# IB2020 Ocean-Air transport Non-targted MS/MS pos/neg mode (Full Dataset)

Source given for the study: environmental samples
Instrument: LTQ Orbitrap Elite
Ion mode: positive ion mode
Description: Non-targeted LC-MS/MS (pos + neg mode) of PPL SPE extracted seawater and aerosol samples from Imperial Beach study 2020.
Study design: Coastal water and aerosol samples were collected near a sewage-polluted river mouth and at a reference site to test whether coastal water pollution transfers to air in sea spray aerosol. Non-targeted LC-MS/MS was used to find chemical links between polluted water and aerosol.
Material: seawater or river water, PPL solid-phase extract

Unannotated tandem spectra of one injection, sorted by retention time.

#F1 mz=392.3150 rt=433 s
VS [>50%]: m/z 71.059 166.171 209.881 314.324 316.142 383.997

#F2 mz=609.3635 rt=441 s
VS [>50%]: m/z 484.278
S [15-50%]: m/z 359.198 485.280 609.361
M [4-15%]: m/z 75.885 111.987 312.801 551.938 556.134 607.140

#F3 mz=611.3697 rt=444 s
VS [>50%]: m/z 486.284
S [15-50%]: m/z 360.198 361.201 485.281 611.370
M [4-15%]: m/z 359.195 484.278

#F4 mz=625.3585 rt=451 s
VS [>50%]: m/z 182.116 291.169 307.200 625.362
S [15-50%]: m/z 150.090 208.096 275.174 333.179
M [4-15%]: m/z 166.085 301.153

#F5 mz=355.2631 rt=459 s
VS [>50%]: m/z 355.262
S [15-50%]: m/z 355.103
M [4-15%]: m/z 355.050
W [<4%]: m/z 354.096

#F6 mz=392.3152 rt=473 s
VS [>50%]: m/z 61.091 105.067 146.052 169.030 222.938 389.376

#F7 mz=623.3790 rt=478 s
VS [>50%]: m/z 499.297 500.300
S [15-50%]: m/z 373.210 374.214 375.217 498.294
M [4-15%]: m/z 501.306 623.379

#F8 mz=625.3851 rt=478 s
VS [>50%]: m/z 500.300
S [15-50%]: m/z 374.214 375.216 499.297 625.385
M [4-15%]: m/z 373.210 498.293

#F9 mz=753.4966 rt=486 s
VS [>50%]: m/z 753.494

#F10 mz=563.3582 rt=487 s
VS [>50%]: m/z 314.198
S [15-50%]: m/z 313.190 438.273 439.281

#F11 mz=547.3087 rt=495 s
VS [>50%]: m/z 475.285 547.304
M [4-15%]: m/z 476.290 477.292

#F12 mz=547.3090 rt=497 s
VS [>50%]: m/z 547.306
S [15-50%]: m/z 475.286 476.289
W [<4%]: m/z 477.292

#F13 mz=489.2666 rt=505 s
VS [>50%]: m/z 489.265
M [4-15%]: m/z 489.330
W [<4%]: m/z 488.330

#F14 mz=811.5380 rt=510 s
VS [>50%]: m/z 811.536

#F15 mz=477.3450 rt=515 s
VS [>50%]: m/z 338.304
S [15-50%]: m/z 320.294 374.280
M [4-15%]: m/z 151.111 158.909 352.152 363.773
W [<4%]: m/z 108.910 125.949 194.886

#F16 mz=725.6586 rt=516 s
VS [>50%]: m/z 214.252
M [4-15%]: m/z 127.124 161.069 200.235 239.182 570.881 610.701
W [<4%]: m/z 89.905 201.240 645.479

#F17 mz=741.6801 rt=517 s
VS [>50%]: m/z 214.252 268.262
S [15-50%]: m/z 215.255 429.314
M [4-15%]: m/z 216.259 428.311
W [<4%]: m/z 371.327

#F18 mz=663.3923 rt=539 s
VS [>50%]: m/z 663.386
S [15-50%]: m/z 591.368
M [4-15%]: m/z 95.058 113.000 162.147 168.015 174.173 275.323 333.293 629.727

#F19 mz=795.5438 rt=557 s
VS [>50%]: m/z 795.541
W [<4%]: m/z 795.671 795.724

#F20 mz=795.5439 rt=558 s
VS [>50%]: m/z 795.541

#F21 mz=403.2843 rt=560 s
VS [>50%]: m/z 335.236 353.246 385.272 403.286
S [15-50%]: m/z 97.064 109.064 284.265 367.262
M [4-15%]: m/z 177.127 325.251

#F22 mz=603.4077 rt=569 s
VS [>50%]: m/z 603.406
W [<4%]: m/z 561.358

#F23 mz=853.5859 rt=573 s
VS [>50%]: m/z 853.582

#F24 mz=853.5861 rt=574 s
VS [>50%]: m/z 853.582
M [4-15%]: m/z 853.719
W [<4%]: m/z 853.786

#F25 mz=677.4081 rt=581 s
VS [>50%]: m/z 677.405

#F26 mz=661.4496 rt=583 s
VS [>50%]: m/z 661.447
W [<4%]: m/z 619.401

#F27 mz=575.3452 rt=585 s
VS [>50%]: m/z 455.330

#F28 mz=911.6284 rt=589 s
VS [>50%]: m/z 911.623
M [4-15%]: m/z 911.776 911.849

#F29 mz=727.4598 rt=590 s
VS [>50%]: m/z 727.457

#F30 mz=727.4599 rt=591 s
VS [>50%]: m/z 727.456
W [<4%]: m/z 727.566 727.617

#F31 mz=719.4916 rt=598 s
VS [>50%]: m/z 719.489

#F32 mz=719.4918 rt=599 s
VS [>50%]: m/z 719.489
W [<4%]: m/z 719.646

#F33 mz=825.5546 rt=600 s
VS [>50%]: m/z 825.550
W [<4%]: m/z 825.687 825.744

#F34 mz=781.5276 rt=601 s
VS [>50%]: m/z 781.525
W [<4%]: m/z 781.704

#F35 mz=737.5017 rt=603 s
VS [>50%]: m/z 737.498

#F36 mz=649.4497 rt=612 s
VS [>50%]: m/z 649.446
W [<4%]: m/z 649.582

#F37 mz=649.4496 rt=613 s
VS [>50%]: m/z 649.446

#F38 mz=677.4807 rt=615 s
VS [>50%]: m/z 677.478

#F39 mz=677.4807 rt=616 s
VS [>50%]: m/z 677.478
W [<4%]: m/z 677.576 677.621

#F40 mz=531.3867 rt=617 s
VS [>50%]: m/z 531.385

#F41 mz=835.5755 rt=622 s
VS [>50%]: m/z 835.571
W [<4%]: m/z 793.521

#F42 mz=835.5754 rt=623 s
VS [>50%]: m/z 835.571
W [<4%]: m/z 793.526

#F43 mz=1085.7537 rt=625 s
VS [>50%]: m/z 1085.748
M [4-15%]: m/z 1085.946
W [<4%]: m/z 1086.039

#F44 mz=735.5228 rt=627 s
VS [>50%]: m/z 735.520
W [<4%]: m/z 735.632 735.682

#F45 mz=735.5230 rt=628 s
VS [>50%]: m/z 735.520
W [<4%]: m/z 735.632 735.682

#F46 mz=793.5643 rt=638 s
VS [>50%]: m/z 793.561

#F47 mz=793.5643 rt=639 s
VS [>50%]: m/z 793.562
M [4-15%]: m/z 793.685
W [<4%]: m/z 793.745

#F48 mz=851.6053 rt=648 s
VS [>50%]: m/z 851.602
M [4-15%]: m/z 851.739
W [<4%]: m/z 851.806

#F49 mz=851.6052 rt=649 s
VS [>50%]: m/z 851.602
W [<4%]: m/z 851.741 851.806

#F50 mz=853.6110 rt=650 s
VS [>50%]: m/z 851.603 853.609
W [<4%]: m/z 851.740

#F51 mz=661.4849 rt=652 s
VS [>50%]: m/z 661.482

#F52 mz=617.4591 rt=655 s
VS [>50%]: m/z 617.457
W [<4%]: m/z 617.582

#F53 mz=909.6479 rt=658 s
VS [>50%]: m/z 909.644
M [4-15%]: m/z 909.796
W [<4%]: m/z 909.869

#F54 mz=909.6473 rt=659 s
VS [>50%]: m/z 909.644
M [4-15%]: m/z 909.796 909.870

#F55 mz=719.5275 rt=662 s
VS [>50%]: m/z 719.525
W [<4%]: m/z 719.682

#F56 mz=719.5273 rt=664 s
VS [>50%]: m/z 719.525

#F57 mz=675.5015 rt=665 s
VS [>50%]: m/z 675.499

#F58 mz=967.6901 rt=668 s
VS [>50%]: m/z 967.686
M [4-15%]: m/z 967.853 967.933

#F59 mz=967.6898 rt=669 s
VS [>50%]: m/z 967.686
W [<4%]: m/z 967.864 967.932

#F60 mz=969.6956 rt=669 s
VS [>50%]: m/z 967.686 969.692
